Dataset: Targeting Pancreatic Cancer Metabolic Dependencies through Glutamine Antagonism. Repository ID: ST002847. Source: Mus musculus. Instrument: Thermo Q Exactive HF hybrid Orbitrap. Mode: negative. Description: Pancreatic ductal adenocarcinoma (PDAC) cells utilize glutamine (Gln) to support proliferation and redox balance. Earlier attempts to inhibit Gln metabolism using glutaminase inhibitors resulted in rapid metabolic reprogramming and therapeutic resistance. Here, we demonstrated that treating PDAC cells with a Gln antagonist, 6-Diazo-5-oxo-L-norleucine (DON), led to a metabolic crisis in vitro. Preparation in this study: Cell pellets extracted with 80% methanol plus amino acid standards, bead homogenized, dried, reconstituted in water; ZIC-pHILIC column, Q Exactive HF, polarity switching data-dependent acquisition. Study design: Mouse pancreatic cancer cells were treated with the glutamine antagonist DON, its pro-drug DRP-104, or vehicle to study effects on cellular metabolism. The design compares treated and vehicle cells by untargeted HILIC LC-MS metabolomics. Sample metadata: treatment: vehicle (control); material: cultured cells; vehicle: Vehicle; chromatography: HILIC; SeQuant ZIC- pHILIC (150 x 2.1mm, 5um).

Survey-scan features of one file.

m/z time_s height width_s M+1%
173.0947 412 1.1e5 17 -
147.0438 412 9.3e4 14 -
401.0818 412 6.0e4 8 18
156.0739 412 4.7e4 15 -
253.1297 412 4.2e4 27 -
110.9980 414 1.3e5 10 -
164.1097 414 6.8e4 11 -
78.0503 414 4.5e4 9 -
121.9144 414 4.4e4 6 -
135.0021 414 3.3e4 10 -
116.9273 415 5.1e4 4 -
78.0281 415 4.3e4 7 -
443.1057 417 7.0e4 13 22
345.1770 417 6.8e4 27 -
404.1296 417 5.6e4 14 19
121.9582 417 4.7e4 12 -
447.1721 417 3.5e4 16 -
126.9038 418 9.9e4 120 -
173.0446 418 3.1e4 52 -
74.0236 419 4.4e4 21 -
83.0239 419 3.2e4 14 -
346.1178 420 1.8e5 19 13
136.0269 420 1.4e5 9 -
166.0143 420 7.7e4 42 -
127.9826 420 7.7e4 19 -
94.9626 420 7.4e4 20 -
223.9630 420 6.6e4 18 -
497.1873 420 6.4e4 21 23
121.9356 420 6.4e4 17 -
121.9572 420 5.1e4 15 -
173.0449 420 3.3e4 32 -
225.9610 422 3.3e4 18 -
95.9788 423 7.9e4 89 -
315.0326 423 4.7e4 18 -
116.0339 424 4.7e4 15 -
96.9683 424 2.7e4 21 -
244.1293 425 9.1e4 28 13
136.0273 425 6.3e4 6 -
129.0126 425 3.5e4 9 -
341.0781 425 2.7e4 9 -
473.1984 427 5.5e4 23 -
286.0297 427 5.2e4 19 -
78.0506 427 5.0e4 5 -
78.0389 427 4.0e4 8 -
91.0542 427 3.7e4 11 -
220.0640 427 2.9e4 26 -
197.0048 428 3.2e4 26 -
135.0022 429 1.8e5 13 -
121.9377 429 7.5e4 5 -
121.9149 429 5.8e4 5 -
78.0508 429 5.4e4 8 -
78.0286 429 5.4e4 5 -
188.0600 429 5.3e4 14 -
487.7504 429 3.5e4 5 -
418.1930 430 9.2e4 26 -
87.0076 430 9.1e4 24 -
78.0281 430 5.3e4 11 -
226.0776 430 3.7e4 18 -
270.9746 432 1.4e5 17 -
166.0151 432 8.5e4 17 -
186.1125 432 7.6e4 19 -
324.0736 432 4.7e4 26 -
78.0392 432 4.5e4 5 -
134.8640 432 3.9e4 6 -
88.9932 432 2.9e4 9 -
339.0967 432 2.6e4 21 -
121.9362 433 7.3e4 13 -
288.9851 433 5.9e4 19 -
121.9138 433 4.8e4 13 -
487.7418 433 3.7e4 27 -
637.2569 433 3.0e4 24 -
94.9629 434 7.9e4 17 -
127.9833 434 6.9e4 15 -
188.0607 434 4.0e4 16 -
834.6194 434 3.3e4 281 -
173.9569 434 2.7e4 21 -
121.9606 435 2.7e4 9 -
168.0490 437 8.2e4 33 -
121.9595 437 4.2e4 12 -
377.1406 437 3.6e4 22 -
269.9782 437 3.6e4 18 -
78.0280 437 3.1e4 14 -
121.9367 438 6.8e4 9 -
172.0604 438 4.2e4 18 -
226.0824 438 4.0e4 18 -
185.0809 438 4.0e4 43 -
103.0386 438 3.1e4 19 -
130.1132 440 1.6e5 9 -
241.1071 440 3.7e4 19 -
78.0503 440 3.4e4 9 -
130.0597 441 1.5e5 10 -
206.0458 441 5.7e4 19 -
190.0505 441 2.7e4 13 -
125.8986 442 1.7e5 23 -
78.0507 442 4.2e4 22 -
78.0394 442 3.9e4 14 -
166.0139 443 7.2e4 5 -
136.0997 443 4.8e4 15 -
78.0397 443 3.9e4 15 -
223.7973 443 2.6e4 27 -
